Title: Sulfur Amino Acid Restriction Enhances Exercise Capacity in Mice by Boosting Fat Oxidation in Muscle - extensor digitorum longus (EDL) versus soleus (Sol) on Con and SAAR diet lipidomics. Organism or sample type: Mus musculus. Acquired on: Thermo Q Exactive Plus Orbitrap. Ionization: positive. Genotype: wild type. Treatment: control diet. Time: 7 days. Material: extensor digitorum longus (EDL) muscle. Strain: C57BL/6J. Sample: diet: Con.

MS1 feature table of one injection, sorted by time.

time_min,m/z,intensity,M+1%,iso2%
8.25,554.287,2.8e6,30,-
8.25,458.347,1.7e6,24,-
8.25,704.436,1.6e6,49,-
8.25,297.184,1.5e6,21,-
8.25,312.362,1.5e6,25,-
8.25,265.252,1.2e6,-,-
8.25,322.273,1.1e6,27,-
8.25,283.263,1.1e6,-,-
8.25,351.289,8.9e5,-,-
8.25,463.302,3.8e5,-,-
8.25,530.287,3.7e5,-,-
8.25,424.378,3.2e5,-,-
8.27,546.355,1.8e6,31,-
8.27,370.214,8.7e5,-,-
8.27,384.347,6.7e5,-,-
8.27,466.425,5.6e5,-,-
8.27,270.193,4.9e5,-,-
8.27,892.481,3.8e5,-,-
8.27,638.402,3.5e5,-,-
8.27,355.188,3.5e5,-,-
8.29,512.415,2.9e6,27,-
8.29,730.567,1.6e6,45,-
8.29,380.258,1.4e6,31,-
8.29,594.376,1.3e6,42,-
8.29,921.690,6.0e5,44,-
8.29,430.294,5.1e5,-,-
8.29,343.211,3.6e5,-,-
8.29,431.289,3.4e5,-,-
8.32,269.138,1.1e6,-,-
8.32,504.352,9.4e5,28,-
8.32,420.259,7.5e5,-,-
8.32,724.499,6.5e5,-,-
8.32,702.535,5.6e5,-,-
8.32,334.295,5.6e5,-,-
8.32,532.258,4.6e5,-,-
8.32,495.985,4.4e5,-,-
8.32,528.308,4.2e5,-,-
8.32,323.257,3.7e5,-,-
8.34,259.154,2.9e6,15,-
8.34,991.672,2.6e6,55,19
